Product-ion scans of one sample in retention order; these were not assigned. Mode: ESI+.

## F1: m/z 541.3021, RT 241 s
539.2849 [100] | 292.1598 [87] | 361.2592 [77] |
182.0873 [73] | 259.1669 [67] | 347.1781 [66] |
376.2720 [63] | 395.4789 [63] | 196.9768 [62] |
427.2369 [62] | 523.2814 [62] | 284.1434 [60] |
378.2334 [59] | 423.2701 [57] | 467.1070 [57] |
479.2186 [57] | 337.0256 [57] | 415.2499 [57] |
306.1118 [56] | 495.7347 [55] | 394.2288 [51] |
219.0224 [50]

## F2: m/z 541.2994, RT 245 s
541.2931 [100] | 271.1699 [20] | 279.1265 [14] |
505.2272 [13] | 425.2765 [12] | 251.1269 [12] |
321.0987 [12] | 239.1313 [11] | 283.0568 [11] |
497.3313 [11] | 539.3495 [11] | 285.0465 [11] |
378.1339 [10] | 268.1726 [10] | 526.2983 [10] |
263.1761 [10] | 336.1598 [10] | 461.2970 [10] |
498.2846 [10] | 527.0592 [10] | 504.3413 [9] |
393.2418 [9]

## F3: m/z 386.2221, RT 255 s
207.1204 [100] | 386.2227 [99] | 243.1745 [89] |
265.2019 [88] | 313.2224 [82] | 301.1498 [76] |
199.0237 [73] | 334.2549 [68] | 201.0047 [67] |
367.2679 [65] | 263.0444 [64] | 326.0219 [64] |
326.1832 [61] | 264.1682 [58] | 370.0675 [58] |
252.1561 [57] | 369.0551 [57] | 297.0638 [56] |
266.0881 [54] | 339.1811 [53] | 323.0914 [52] |
323.2312 [52]

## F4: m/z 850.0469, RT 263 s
808.0002 [100] | 483.2664 [17] | 721.3218 [16] |
675.9869 [16] | 588.0372 [15] | 729.2272 [14] |
526.3174 [13] | 459.1530 [13] | 332.1721 [13] |
397.2286 [13] | 425.2130 [13] | 716.1194 [13] |
728.9949 [13] | 724.2111 [13] | 519.0626 [12] |
584.5963 [12] | 557.4886 [12] | 753.8362 [12] |
545.2701 [11] | 556.3004 [11] | 419.8083 [11] |
535.2518 [11]

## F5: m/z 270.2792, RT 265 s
270.2792 [100] | 268.2600 [29] | 252.2629 [16] |
190.9522 [16] | 201.1430 [15] | 229.0820 [14] |
212.2021 [12]

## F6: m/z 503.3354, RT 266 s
485.3181 [100] | 501.3204 [96] | 503.3280 [58] |
439.3165 [48] | 233.1558 [40] | 223.1479 [38] |
467.3245 [36] | 188.1556 [34] | 401.2428 [32] |
484.3188 [31] | 455.3048 [30] | 321.1915 [30] |
175.1099 [30] | 306.1945 [30] | 403.2941 [29] |
209.1162 [29] | 187.1524 [27] | 407.2505 [27] |
422.3123 [27] | 217.1216 [25] | 197.1307 [24] |
467.2813 [24]

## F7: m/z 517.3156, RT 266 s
515.2943 [100] | 517.3102 [70] | 497.2855 [42] |
185.1407 [38] | 481.2891 [37] | 455.3065 [37] |
483.2964 [29] | 498.3203 [29] | 191.1410 [29] |
231.1343 [27] | 335.2021 [26] | 435.2462 [25] |
501.2518 [25] | 255.1782 [25] | 499.3050 [25] |
437.2623 [25] | 447.2844 [24] | 323.2013 [23] |
409.2970 [22] | 301.1850 [22] | 318.9385 [22] |
335.1399 [22]

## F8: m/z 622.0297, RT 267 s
622.0337 [100] | 540.0073 [17] | 526.2949 [16] |
566.1243 [14] | 249.1409 [13] | 410.4111 [13] |
513.2155 [13] | 559.2089 [12] | 604.2780 [12] |
466.2052 [12] | 564.2228 [11] | 439.1993 [11] |
559.2842 [10] | 375.1342 [10] | 584.2593 [10] |
620.3113 [10] | 318.1365 [9] | 419.1635 [9] |
298.1530 [9] | 248.9328 [9] | 269.1001 [9] |
506.2302 [9]

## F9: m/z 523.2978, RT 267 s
523.2998 [100] | 246.0481 [21] | 467.2713 [21] |
403.2308 [20] | 365.0625 [20] | 405.1509 [19] |
191.1431 [18] | 351.1753 [18] | 238.0870 [18] |
430.2714 [17] | 488.2642 [17] | 283.1313 [17] |
205.1549 [17] | 521.2591 [17] | 285.1835 [16] |
244.0604 [16] | 467.3474 [15] | 521.3137 [15] |
269.1235 [15] | 307.2038 [15] | 221.1198 [15] |
273.1718 [15]

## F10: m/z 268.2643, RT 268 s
268.2637 [100] | 212.1983 [11] | 252.2790 [11] |
266.2367 [11] | 233.0506 [10] | 241.0686 [10] |
199.1892 [9] | 253.0518 [6] | 209.0762 [6]

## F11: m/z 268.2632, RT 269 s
268.2631 [100] | 203.0767 [7] | 241.0703 [6] |
212.1989 [4] | 198.1820 [4] | 214.0943 [2] |
187.0416 [2]

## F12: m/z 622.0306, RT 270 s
622.0250 [100] | 540.0057 [24] | 319.1568 [21] |
350.0647 [17] | 173.1394 [15] | 288.0560 [14] |
601.2728 [14] | 530.2581 [13] | 208.0703 [12] |
309.9607 [12] | 435.0165 [12] | 287.9468 [12] |
221.1003 [12] | 453.1925 [12] | 505.1105 [12] |
451.1994 [12] | 419.1653 [11] | 605.1222 [11] |
477.9891 [11] | 529.2025 [11] | 554.2411 [11] |
369.1096 [11]

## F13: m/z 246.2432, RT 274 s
246.2442 [100] | 228.2319 [30] | 244.2247 [12] |
223.0264 [11] | 184.2033 [10] | 229.2337 [8] |
207.2145 [4]

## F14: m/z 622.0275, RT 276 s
622.0312 [100] | 480.0395 [13] | 468.4795 [11] |
601.3057 [11] | 233.1179 [10] | 563.7163 [9] |
466.0497 [9] | 513.3147 [9] | 619.3407 [9] |
260.1306 [8] | 296.1896 [8] | 523.2495 [8] |
511.0205 [8] | 549.2027 [8] | 457.0320 [8] |
259.1748 [7] | 369.1783 [7] | 436.1753 [7] |
547.2047 [7] | 561.2703 [7] | 360.1660 [7] |
311.2723 [7]

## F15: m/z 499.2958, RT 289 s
499.2900 [100] | 465.2984 [19] | 483.3155 [19] |
463.2729 [16] | 187.1503 [15] | 197.0941 [15] |
269.1430 [14] | 183.1202 [14] | 243.1407 [13] |
468.3240 [13] | 424.2668 [13] | 239.1152 [12] |
312.9091 [12] | 445.3017 [12] | 453.2939 [12] |
187.1133 [11] | 287.1300 [11] | 353.2806 [11] |
315.1648 [11] | 225.0347 [11] | 235.1617 [11] |
455.3267 [10]

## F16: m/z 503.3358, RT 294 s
503.3331 [100] | 501.3236 [65] | 449.3058 [32] |
483.3101 [30] | 187.1453 [26] | 457.3342 [24] |
235.1677 [22] | 189.1643 [20] | 421.3033 [16] |
467.3111 [15] | 450.3047 [14] | 485.3187 [13] |
422.3086 [13] | 191.1410 [13] | 403.3011 [13] |
257.1519 [12] | 205.1534 [12] | 287.1617 [12] |
439.3217 [12] | 438.3121 [12] | 203.1436 [11] |
301.1811 [11]

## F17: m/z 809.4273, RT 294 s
453.3379 [100] | 435.3312 [27] | 727.2468 [16] |
187.1409 [12] | 457.0511 [12] | 323.2160 [12] |
515.3346 [12] | 567.2114 [12] | 732.3503 [12] |
417.6649 [12] | 557.3312 [12] | 471.3511 [12] |
393.1402 [11] | 491.9663 [11] | 329.1501 [10] |
707.2385 [10] | 495.3660 [10] | 749.2575 [10] |
637.2173 [10] | 652.2147 [10] | 737.3325 [10] |
407.1958 [9]

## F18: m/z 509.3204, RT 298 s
509.3222 [100] | 268.2133 [26] | 223.0850 [24] |
189.0226 [20] | 263.1345 [18] | 352.8863 [17] |
326.0384 [16] | 378.9565 [16] | 352.1141 [16] |
185.1342 [15] | 273.1836 [15] | 491.1981 [15] |
393.2677 [15] | 337.2457 [15] | 385.2742 [15] |
493.2992 [15] | 230.0847 [14] | 283.1961 [13] |
290.0557 [13] | 507.2743 [13] | 205.1200 [13] |
207.0283 [13]

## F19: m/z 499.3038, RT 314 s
499.3053 [100] | 497.2850 [42] | 247.1355 [38] |
199.1513 [34] | 323.2018 [31] | 225.1218 [30] |
229.1296 [29] | 183.1156 [28] | 205.1564 [27] |
453.2956 [27] | 455.3108 [27] | 351.2663 [25] |
333.1784 [25] | 219.1362 [24] | 481.2924 [24] |
179.0731 [23] | 425.3006 [22] | 274.1976 [21] |
188.1565 [20] | 466.2993 [20] | 213.1320 [20] |
204.1901 [19]

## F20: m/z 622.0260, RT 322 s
622.0304 [100] | 558.3010 [18] | 339.1127 [16] |
549.1295 [14] | 457.9963 [13] | 189.0918 [13] |
550.1494 [13] | 585.2875 [12] | 188.9237 [12] |
453.2614 [12] | 477.9936 [12] | 347.1478 [12] |
619.4091 [12] | 496.2375 [12] | 489.9883 [11] |
603.3973 [11] | 442.2959 [11] | 186.0942 [11] |
543.2836 [11] | 453.3102 [10] | 531.3398 [10] |
179.0689 [10]

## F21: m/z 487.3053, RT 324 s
370.2493 [100] | 487.3040 [56] | 371.2624 [35] |
372.2594 [21] | 219.1490 [20] | 469.3004 [19] |
251.1830 [18] | 323.2451 [15] | 362.1454 [15] |
383.0856 [15] | 202.1395 [14] | 324.2495 [14] |
256.0848 [13] | 203.0683 [13] | 339.2397 [12] |
200.1528 [12] | 467.3178 [12] | 253.1877 [11] |
485.3224 [11] | 253.1590 [11] | 167.0414 [11] |
409.3153 [11]

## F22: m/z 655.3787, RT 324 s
655.3851 [100] | 445.1542 [13] | 288.9930 [12] |
221.1021 [12] | 334.1293 [12] | 313.1089 [10] |
237.1700 [9] | 494.3454 [9] | 427.2292 [9] |
365.2060 [9] | 219.1369 [9] | 426.9608 [9] |
558.2582 [9] | 350.2210 [8] | 493.3331 [8] |
408.2617 [8] | 635.1667 [8] | 628.8659 [8] |
389.1317 [8] | 599.3557 [8] | 367.1089 [8] |
427.1181 [8]

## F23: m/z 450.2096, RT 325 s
390.1913 [100] | 450.2075 [55] | 188.1458 [24] |
330.1629 [23] | 287.2095 [19] | 391.1834 [16] |
367.1624 [15] | 262.1083 [14] | 228.0150 [14] |
300.1347 [13] | 289.9499 [13] | 187.0469 [13] |
349.2266 [13] | 179.1894 [12] | 330.2575 [12] |
395.3097 [12] | 271.0859 [12] | 189.2056 [11] |
269.1935 [11] | 189.1496 [11] | 417.2599 [11] |
433.2401 [11]

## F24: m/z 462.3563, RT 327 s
362.2692 [100] | 462.3571 [43] | 220.1762 [30] |
210.1151 [22] | 309.2112 [21] | 203.0242 [20] |
254.1238 [20] | 227.1534 [19] | 280.2659 [18] |
205.1261 [18] | 443.3477 [17] | 330.1248 [17] |
365.1624 [17] | 417.2131 [16] | 380.1351 [15] |
399.2936 [15] | 293.1955 [15] | 419.3390 [15] |
194.0697 [14] | 229.1605 [14] | 267.1634 [14] |
173.1078 [14]

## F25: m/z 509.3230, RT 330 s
509.3278 [100] | 244.1790 [19] | 197.0400 [18] |
425.2917 [18] | 443.2773 [18] | 212.9205 [17] |
215.1080 [17] | 219.0936 [17] | 435.2810 [16] |
236.1166 [16] | 241.0488 [16] | 302.1579 [16] |
493.2425 [16] | 253.1595 [15] | 272.2068 [15] |
447.1943 [15] | 331.2463 [14] | 452.1815 [14] |
387.1356 [14] | 226.9285 [14] | 507.2724 [14] |
507.3066 [13]

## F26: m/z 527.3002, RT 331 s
525.3123 [100] | 527.2953 [66] | 469.2680 [31] |
243.0549 [27] | 396.6545 [27] | 510.3202 [26] |
184.0808 [25] | 465.3601 [22] | 411.2322 [22] |
275.1238 [21] | 191.0801 [20] | 297.0414 [20] |
300.8307 [20] | 271.1335 [20] | 509.3293 [19] |
221.1146 [18] | 337.2107 [18] | 511.2909 [18] |
433.2677 [17] | 495.2657 [17] | 436.2626 [17] |
509.2904 [17]

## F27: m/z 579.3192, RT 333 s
561.3110 [100] | 543.2961 [87] | 579.3260 [82] |
525.2823 [79] | 562.3076 [57] | 544.3020 [42] |
507.2802 [36] | 259.1304 [22] | 373.0128 [20] |
457.3155 [18] | 563.3260 [18] | 526.2914 [18] |
547.2352 [18] | 577.3252 [17] | 213.1269 [17] |
557.3160 [16] | 545.3008 [15] | 281.1715 [15] |
244.0883 [15] | 288.1446 [14] | 502.3157 [14] |
319.1254 [14]

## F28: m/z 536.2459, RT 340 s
476.2230 [100] | 214.1593 [75] | 536.2500 [54] |
477.2259 [53] | 416.2034 [45] | 215.1644 [24] |
356.1826 [22] | 490.2536 [14] | 240.1068 [14] |
248.0485 [13] | 398.1121 [13] | 387.1957 [13] |
520.3021 [12] | 362.0264 [12] | 534.3219 [12] |
191.1501 [11] | 217.1227 [11] | 407.2599 [11] |
315.1108 [11] | 379.0345 [11] | 274.1895 [10] |
475.2363 [10]

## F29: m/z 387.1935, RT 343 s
175.0159 [100] | 331.1357 [59] | 231.0786 [23] |
227.0439 [20] | 275.0700 [20] | 181.1103 [10] |
181.0256 [10] | 243.0810 [8] | 176.0178 [8] |
216.0914 [8] | 332.1328 [7] | 343.2188 [6] |
229.1504 [6] | 331.0870 [6] | 272.0880 [5] |
175.0456 [5] | 173.0936 [4] | 353.2471 [4] |
387.1890 [4] | 370.8257 [3] | 351.3293 [3]

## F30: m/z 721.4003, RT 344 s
335.2171 [100] | 333.2030 [78] | 409.1741 [54] |
334.2110 [16] | 410.1775 [10] | 336.2216 [7] |
337.1067 [7] | 618.7610 [7] | 665.2871 [6] |
517.8945 [6] | 384.1630 [6] | 321.2386 [5] |
324.2479 [5] | 205.1359 [5] | 207.0966 [5] |
522.6505 [5] | 314.2724 [5] | 637.0246 [5] |
395.2006 [5] | 275.2143 [4] | 286.2690 [4] |
334.2441 [4]

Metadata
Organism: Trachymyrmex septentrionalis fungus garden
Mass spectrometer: maXis
Method: C18 reversed phase, ESI, maXis Q-TOF
Material: fungus garden
Extract: dichloromethane/methanol
Data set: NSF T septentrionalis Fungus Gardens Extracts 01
